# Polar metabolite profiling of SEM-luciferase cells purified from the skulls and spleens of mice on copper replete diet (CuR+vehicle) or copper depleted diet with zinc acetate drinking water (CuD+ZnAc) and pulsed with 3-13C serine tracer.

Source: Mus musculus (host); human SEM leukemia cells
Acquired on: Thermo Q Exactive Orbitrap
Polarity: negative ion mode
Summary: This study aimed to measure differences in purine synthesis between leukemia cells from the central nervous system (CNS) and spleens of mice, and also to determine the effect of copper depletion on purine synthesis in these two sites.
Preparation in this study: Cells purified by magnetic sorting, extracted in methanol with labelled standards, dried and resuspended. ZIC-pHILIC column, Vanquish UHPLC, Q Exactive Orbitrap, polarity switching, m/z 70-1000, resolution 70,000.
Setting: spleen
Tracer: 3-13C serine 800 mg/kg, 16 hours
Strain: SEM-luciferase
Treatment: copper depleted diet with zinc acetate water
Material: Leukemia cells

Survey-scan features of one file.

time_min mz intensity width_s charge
2.06 269.132 1.1e6 38 -
2.06 322.619 5.6e5 17 -
2.06 448.309 5.2e5 16 -
2.06 233.155 5.0e5 32 -
2.06 219.176 4.6e5 28 -
2.06 366.064 4.4e5 9 -
2.06 389.129 4.1e5 15 -
2.06 264.159 3.9e5 10 -
2.06 333.208 3.3e5 9 -
2.06 172.143 3.2e5 20 -
2.06 135.971 3.1e5 10 -
2.06 243.034 3.1e5 8 -
2.06 181.054 2.4e5 8 -
2.06 144.976 2.1e5 11 -
2.08 221.082 1.7e6 29 -
2.08 646.248 1.2e6 13 1
2.08 187.134 6.8e5 24 -
2.08 354.963 4.5e5 10 -
2.08 199.983 3.9e5 26 -
2.08 227.129 3.6e5 20 -
2.08 201.150 3.6e5 24 -
2.08 225.114 2.8e5 11 -
2.10 129.092 3.1e6 14 -
2.10 327.181 8.0e5 87 -
2.10 321.002 4.7e5 51 -
2.10 177.093 4.2e5 23 -
2.10 141.092 3.0e5 17 -
2.10 353.217 2.9e5 7 -
2.10 283.135 2.8e5 9 -
2.10 774.548 2.6e5 13 -
2.10 285.127 2.5e5 11 -
2.10 197.119 2.3e5 15 -
2.12 346.052 1.8e6 10 -
2.12 197.997 1.3e6 9 -
2.12 185.119 7.3e5 20 -
2.12 297.172 3.5e5 28 -
2.12 172.983 2.6e5 5 -
2.12 169.124 2.5e5 9 -
2.12 136.949 2.0e5 8 -
2.14 171.068 1.5e6 5 -
2.14 295.899 1.5e6 8 -
2.14 393.982 8.5e5 13 -
2.14 123.015 8.2e5 80 -
2.14 302.061 8.0e5 13 -
2.14 167.039 7.7e5 7 -
2.14 170.986 7.6e5 7 -
2.14 256.156 6.0e5 11 -
2.14 214.182 5.0e5 14 -
2.14 268.073 4.0e5 10 -
2.14 235.122 3.9e5 41 -
2.14 375.183 3.9e5 10 -
2.14 227.093 3.7e5 30 -
2.14 297.111 3.7e5 7 -
2.14 299.150 3.4e5 8 -
2.14 359.173 3.0e5 10 -
2.14 184.017 2.6e5 7 -
2.16 165.041 2.6e6 13 -
2.16 241.085 8.0e5 6 -
2.16 438.993 7.2e5 20 -
2.16 298.157 7.1e5 101 -
2.16 398.231 6.3e5 15 -
2.16 443.039 5.4e5 9 -
2.16 237.077 4.8e5 28 -
2.16 213.078 4.6e5 11 -
2.16 257.177 3.8e5 24 -
2.16 257.140 3.8e5 9 -
2.16 213.016 3.3e5 8 -
2.16 115.040 3.0e5 21 -
2.16 191.020 3.0e5 15 -
2.16 150.020 3.0e5 7 -
2.16 255.124 2.7e5 16 -
2.16 229.109 2.6e5 17 -
2.16 312.056 2.4e5 8 -
2.18 171.103 2.1e6 14 -
2.18 214.145 2.0e6 8 -
2.18 122.007 1.8e6 3 -
2.18 254.698 1.5e6 16 3
2.18 163.077 1.0e6 20 -
2.18 157.087 8.2e5 21 -
2.18 212.166 8.1e5 17 -
2.18 318.986 4.7e5 6 -
2.18 344.036 4.4e5 11 -
2.18 275.014 4.2e5 18 -
2.18 229.145 3.8e5 54 -
2.18 341.282 3.7e5 13 -
2.18 243.124 3.5e5 17 -
2.20 422.117 3.2e6 7 2
2.20 173.119 1.2e6 15 -
2.20 400.122 7.8e5 5 -
2.20 183.103 6.8e5 9 -
2.20 187.098 6.8e5 16 -
2.20 241.145 6.4e5 25 -
2.20 145.087 6.0e5 11 -
2.20 199.098 4.5e5 25 -
2.20 182.038 3.9e5 9 -
2.20 662.224 3.0e5 5 -
2.20 213.114 2.8e5 14 -
2.22 126.996 1.5e6 3 -
2.22 243.161 7.3e5 8 -
2.22 121.077 5.8e5 9 -
